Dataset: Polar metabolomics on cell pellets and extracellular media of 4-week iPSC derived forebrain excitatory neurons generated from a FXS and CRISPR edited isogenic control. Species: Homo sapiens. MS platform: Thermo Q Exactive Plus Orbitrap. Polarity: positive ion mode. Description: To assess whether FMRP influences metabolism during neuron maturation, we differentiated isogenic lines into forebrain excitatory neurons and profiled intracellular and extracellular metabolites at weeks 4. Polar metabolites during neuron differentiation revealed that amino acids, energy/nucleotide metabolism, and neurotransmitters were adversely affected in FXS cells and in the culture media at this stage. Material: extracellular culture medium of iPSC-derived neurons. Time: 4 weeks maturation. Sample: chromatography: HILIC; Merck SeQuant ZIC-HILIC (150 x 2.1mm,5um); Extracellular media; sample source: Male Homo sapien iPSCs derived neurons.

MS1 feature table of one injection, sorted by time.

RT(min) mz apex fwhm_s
9.46 122.081 2.6e5 36
9.46 649.069 1.7e5 20
9.46 450.101 9.8e4 24
9.46 195.088 6.8e4 26
9.46 179.030 6.7e4 19
9.46 188.093 5.8e4 33
9.46 165.077 5.8e4 77
9.46 115.088 5.7e4 32
9.46 142.061 5.7e4 74
9.46 137.065 5.4e4 106
9.46 195.138 4.2e4 30
9.49 156.072 2.4e5 16
9.49 280.169 1.1e5 26
9.49 110.069 7.7e4 11
9.49 176.092 7.4e4 22
9.49 309.227 4.9e4 30
9.49 148.116 4.8e4 39
9.49 367.066 4.8e4 17
9.49 184.108 4.3e4 7
9.49 154.061 4.1e4 10
9.51 232.140 1.2e5 12
9.51 156.085 1.2e5 29
9.51 294.118 1.1e5 19
9.51 170.081 6.5e4 30
9.51 180.113 5.7e4 45
9.51 189.123 5.1e4 9
9.53 124.041 1.1e5 26
9.53 377.185 1.1e5 29
9.53 531.021 6.0e4 9
9.56 190.108 1.8e5 56
9.56 356.022 7.5e4 7
9.56 258.110 6.8e4 30
9.56 574.997 6.4e4 9
9.56 152.107 5.5e4 46
9.56 141.077 4.8e4 13
9.56 185.129 4.8e4 26
9.56 211.108 4.8e4 17
9.56 135.117 4.2e4 38
9.56 374.946 4.1e4 12
9.58 304.064 2.2e5 13
9.58 358.972 2.1e5 14
9.58 298.059 1.1e5 13
9.58 708.510 8.3e4 95
9.58 434.955 8.0e4 14
9.58 326.046 6.5e4 12
9.58 378.005 6.1e4 14
9.58 259.190 6.0e4 53
9.58 191.180 4.6e4 14
9.58 208.170 4.2e4 17
9.61 132.121 3.4e5 10
9.61 264.071 2.2e5 12
9.61 206.190 6.4e4 17
9.61 234.061 5.6e4 9
9.61 213.094 4.9e4 38
9.61 232.170 4.8e4 12
9.61 114.105 4.6e4 22
9.63 252.071 1.9e5 13
9.63 131.082 1.2e5 39
9.63 168.066 7.8e4 142
9.63 319.072 6.7e4 7
9.63 436.950 6.5e4 12
9.65 144.982 7.3e5 138
9.65 104.111 2.9e5 13
9.65 104.114 1.4e5 9
9.65 223.075 1.1e5 14
9.65 149.107 9.4e4 24
9.65 126.078 6.2e4 59
9.65 163.087 6.1e4 14
9.68 105.104 2.5e5 13
9.68 453.343 6.8e4 115
9.68 274.053 6.4e4 12
9.68 112.040 6.2e4 49
9.68 167.107 5.7e4 10
9.68 71.069 5.0e4 10
9.68 184.108 4.4e4 6
9.70 357.934 6.9e4 22
9.70 150.091 6.1e4 36
9.73 142.948 8.2e5 14
9.73 262.907 3.5e5 54
9.73 124.041 1.3e5 17
9.73 268.104 8.3e4 62
9.73 190.098 6.9e4 25
9.73 172.112 5.7e4 36
9.73 400.244 5.6e4 64
9.73 398.232 5.3e4 17
9.73 171.088 5.2e4 7
9.73 129.055 4.6e4 10
9.75 146.980 3.3e5 168
9.75 379.915 9.4e4 35
9.75 290.269 5.7e4 45
9.75 440.824 5.6e4 10
9.75 128.090 5.3e4 58
9.75 185.184 4.9e4 30
9.77 380.858 9.1e4 27
9.77 122.060 7.5e4 42
9.77 81.070 7.0e4 118
9.77 165.113 5.4e4 14
9.77 280.162 4.5e4 32
9.80 340.884 1.0e5 52
9.80 278.910 6.9e4 36
9.80 439.882 3.7e4 7
9.82 81.045 4.3e5 7
9.82 283.122 2.2e5 77
9.82 300.984 1.2e5 43
9.82 382.865 1.1e5 43
9.82 164.107 7.3e4 64
9.82 181.097 7.3e4 119
9.82 326.280 6.1e4 23
9.82 297.916 5.9e4 43
9.82 383.217 5.8e4 30
9.82 322.965 5.8e4 17
9.82 107.086 3.6e4 10
9.85 322.873 1.2e5 41
9.85 354.036 6.2e4 62
9.85 198.128 5.7e4 182
9.85 261.952 5.2e4 45
9.85 160.116 5.0e4 17
9.87 158.922 1.1e5 36
9.87 278.881 8.3e4 46
9.87 122.067 7.1e4 10
9.87 221.074 5.5e4 45
9.87 168.123 4.9e4 16
9.87 117.139 4.6e4 33
9.87 340.268 4.3e4 9
9.87 164.070 4.2e4 36
9.87 184.108 4.2e4 10
9.87 145.986 4.1e4 10
9.87 145.047 3.8e4 13
9.89 203.007 3.5e5 59
9.89 300.892 2.2e5 51
9.89 94.066 1.8e5 25
9.89 218.984 1.4e5 59
9.89 238.180 4.9e4 33
9.89 187.144 4.7e4 25
9.89 208.170 4.4e4 12
9.89 279.101 4.1e4 36
9.92 142.948 7.6e5 51
9.92 265.123 2.1e5 20
9.92 205.004 5.8e4 57
9.92 178.036 5.5e4 49
9.92 286.958 4.6e4 54
9.92 226.180 4.6e4 16
9.92 76.040 4.1e4 13
9.94 81.045 5.3e5 10
9.94 303.921 9.4e4 46
9.94 265.093 9.0e4 16
9.94 156.071 8.4e4 22
9.94 281.939 6.6e4 49
9.94 170.096 6.3e4 71
9.94 177.113 5.8e4 57
9.94 218.103 4.1e4 20
9.97 94.046 4.1e4 17
9.99 111.056 7.8e5 159
9.99 163.098 2.9e5 41
9.99 287.121 9.6e4 16
9.99 113.030 8.3e4 28
9.99 106.053 6.2e4 20
9.99 155.093 5.3e4 28
9.99 143.118 5.0e4 17
9.99 476.199 4.8e4 14
9.99 205.086 4.8e4 12
9.99 440.825 3.9e4 14
10.02 351.151 4.7e5 14
10.02 139.098 4.7e5 22
10.02 266.109 3.7e5 19
10.02 309.129 1.9e5 19
10.02 484.116 6.6e4 12
10.02 206.067 6.1e4 153
10.02 130.098 6.1e4 33
10.02 173.082 5.9e4 30
10.02 126.037 5.6e4 22
10.02 192.175 5.4e4 22
10.02 254.175 4.6e4 22
10.02 373.133 4.5e4 7
10.02 209.154 4.3e4 25
10.04 247.129 6.3e4 12
10.04 191.180 6.2e4 29
10.04 167.118 6.0e4 97
10.04 136.112 5.5e4 48
10.04 223.169 5.3e4 12
10.04 183.113 4.4e4 6
10.06 74.099 8.2e4 28
10.06 111.068 5.9e4 29
10.06 149.107 5.2e4 12
10.06 309.227 4.8e4 46
10.06 232.170 4.7e4 12
10.06 114.105 4.5e4 35
10.06 133.101 4.3e4 16
10.06 244.902 4.0e4 14
10.06 133.076 3.9e4 13
10.09 123.069 1.1e5 28
10.09 156.084 9.6e4 30
10.09 110.097 6.1e4 78
10.09 122.067 6.0e4 12
10.09 286.238 5.8e4 90
10.09 240.925 5.6e4 32
10.09 244.033 5.3e4 45
10.09 302.966 4.7e4 20
10.09 197.129 4.3e4 32
10.09 160.181 3.9e4 10
10.09 166.123 3.8e4 16
10.09 120.102 3.7e4 6
10.11 284.889 8.3e4 49
10.11 161.082 6.2e4 16
10.11 150.055 5.1e4 54
10.11 202.886 4.8e4 7
10.14 139.098 3.4e5 13
10.14 204.008 4.6e4 19
10.14 170.081 4.6e4 16
10.14 178.159 4.0e4 16
10.16 226.904 5.2e4 29
10.16 313.176 4.7e4 17
10.18 186.912 1.1e5 49
10.18 150.128 5.0e4 13
10.18 260.011 3.7e4 7
10.21 427.095 4.9e5 12
10.21 164.930 4.6e5 57
10.21 449.077 1.9e5 15
10.21 305.098 6.3e4 7
10.21 194.154 4.4e4 39
10.21 171.077 3.9e4 10
10.21 181.122 3.8e4 29
10.23 217.950 1.0e5 48
10.23 471.059 6.4e4 15
10.23 176.093 4.1e4 10
10.23 123.081 3.2e4 22
10.26 370.073 5.0e4 9
10.26 326.280 4.7e4 43
10.26 126.086 3.7e4 12
10.28 442.147 6.3e5 12
10.28 464.129 2.6e5 12
10.28 295.094 2.0e5 12
10.28 487.205 1.0e5 10
10.31 183.975 2.4e5 62
10.31 144.928 1.8e5 44
10.31 242.999 8.8e4 58
10.31 222.921 8.7e4 48
10.31 313.104 5.7e4 10
10.31 137.107 5.0e4 26
10.31 160.116 4.1e4 30
10.31 168.946 4.0e4 12
10.33 201.973 1.7e5 54
10.33 223.955 1.5e5 51
10.33 134.118 1.4e5 45
10.33 186.944 7.4e4 33
10.33 236.899 6.0e4 52
10.33 280.984 5.4e4 44
10.33 204.923 5.2e4 16
10.33 311.269 4.9e4 46
10.33 183.113 4.5e4 16
10.35 128.954 6.2e5 48
10.35 220.925 3.0e5 70
10.35 180.904 1.1e5 54
10.35 120.973 7.0e4 42
10.35 122.060 4.4e4 7
10.35 322.966 4.2e4 10
10.35 340.268 4.0e4 12
10.38 146.165 8.3e5 29
10.38 242.907 1.1e5 36
10.38 122.007 1.1e5 36
10.38 156.072 9.1e4 19
10.38 160.181 4.9e4 32
10.38 182.118 4.2e4 15
10.38 105.070 3.8e4 23
10.40 159.100 5.0e4 9
10.40 298.903 4.7e4 17
10.43 129.139 1.7e5 33
10.43 175.119 8.7e4 49
10.43 124.044 6.4e4 55
10.43 94.046 4.4e4 13
10.43 163.033 4.3e4 9
10.45 175.144 2.9e5 15
10.45 367.109 8.2e4 17
10.45 290.269 5.5e4 45
10.45 82.014 5.2e4 33
10.45 260.072 5.2e4 10
10.45 284.961 5.0e4 46
10.45 192.138 4.6e4 10
10.45 398.265 4.1e4 25
10.45 195.138 3.8e4 20
10.47 146.165 7.7e5 10
10.47 345.127 2.7e5 12
10.47 250.051 9.7e4 38
10.47 106.053 6.6e4 30
10.47 453.343 6.2e4 41
10.47 75.094 4.7e4 39
10.47 182.081 3.6e4 10
10.47 140.021 3.5e4 15
10.50 237.164 7.3e4 51
10.50 239.932 5.6e4 54
10.50 195.088 4.9e4 59
10.50 117.139 4.8e4 12
10.50 185.165 3.9e4 10
10.52 96.081 8.3e5 163
10.52 129.055 5.0e4 16
10.52 111.044 4.9e4 9
10.52 142.061 4.8e4 36
10.52 97.065 4.7e4 38
10.52 178.159 4.4e4 38
10.52 185.184 4.2e4 10
10.52 135.081 3.7e4 33
10.55 188.176 1.2e5 26
10.55 186.197 7.3e4 202
10.55 203.184 4.3e4 12
10.55 128.090 3.9e4 13
10.55 226.180 3.7e4 7
10.57 300.969 2.7e5 12
10.57 131.086 2.1e5 267
10.57 112.040 5.4e4 38
10.57 170.081 4.6e4 25
10.57 322.951 4.5e4 9
10.57 365.207 3.9e4 15
10.57 398.232 3.8e4 13
10.57 198.149 3.4e4 26
10.57 145.170 2.9e4 16
10.60 278.988 2.2e5 20
10.60 156.949 5.8e4 7
10.60 253.023 4.6e4 13
10.60 113.060 4.4e4 48
10.60 143.118 4.3e4 19
10.60 133.101 4.3e4 12
10.60 389.345 4.2e4 25
10.60 228.123 4.0e4 13
10.62 257.006 1.5e5 23
10.62 156.084 7.1e4 7
10.62 112.059 4.1e4 30
10.62 205.086 3.9e4 13
10.62 173.117 3.9e4 13
10.62 116.082 3.6e4 19
10.64 204.147 7.8e4 10
10.64 262.897 6.5e4 6
10.64 286.310 6.1e4 80
10.64 159.100 4.4e4 12
10.64 313.176 4.3e4 26
10.64 122.060 4.3e4 20
10.64 143.040 3.9e4 17
10.67 280.169 1.2e5 19
10.67 180.894 7.5e4 6
10.67 234.149 4.7e4 14
10.67 254.175 4.5e4 20
10.67 420.918 4.4e4 7
10.67 358.233 3.8e4 29
10.69 284.197 3.0e5 38
10.69 388.181 1.1e5 12
10.69 212.105 6.7e4 16
10.69 212.087 6.4e4 16
10.69 429.279 6.0e4 45
10.69 379.896 5.9e4 16
10.69 197.129 5.3e4 29
10.69 314.269 5.2e4 59
10.69 173.082 4.8e4 27
10.69 189.123 4.0e4 9
10.69 120.102 3.9e4 13
10.72 142.939 5.9e5 22
10.72 301.938 7.3e4 16
10.72 257.153 6.9e4 17
10.72 162.076 6.4e4 130
10.72 213.094 6.1e4 32
10.74 285.964 3.1e5 17
10.74 244.024 1.8e5 20
10.74 164.128 1.4e5 22
10.74 278.862 1.3e5 17
10.74 428.989 9.4e4 14
10.74 212.085 7.6e4 23
10.74 613.159 7.4e4 10
10.74 218.975 7.1e4 17
10.74 212.105 6.6e4 6
10.74 401.869 6.5e4 12
10.74 452.065 5.9e4 9
10.74 281.920 5.1e4 14
10.74 610.184 4.4e4 53
10.74 215.094 4.4e4 10
10.74 172.112 4.2e4 19
10.74 424.945 3.8e4 10
10.74 303.913 3.3e4 7
10.76 158.913 1.2e5 20
10.76 260.001 9.3e4 22
10.76 214.099 9.2e4 36
10.76 383.217 5.3e4 40
10.76 182.118 5.1e4 84
10.76 132.056 4.8e4 22
10.76 187.144 4.6e4 22
10.79 189.091 1.9e5 14
10.79 133.028 9.3e4 10
10.79 176.962 7.5e4 12
10.79 292.942 6.4e4 9
10.79 391.958 6.3e4 7
10.79 465.926 6.1e4 7
10.79 241.180 5.2e4 74
10.79 470.881 5.2e4 9
10.79 240.143 4.8e4 16
10.79 126.078 4.3e4 9
10.79 107.071 3.7e4 23
10.81 137.983 2.1e5 13
10.81 276.964 9.8e4 12
10.81 252.977 8.8e4 9
10.81 248.022 7.7e4 7
10.81 94.046 6.9e4 110
10.81 220.916 6.4e4 16
10.81 367.971 5.4e4 7
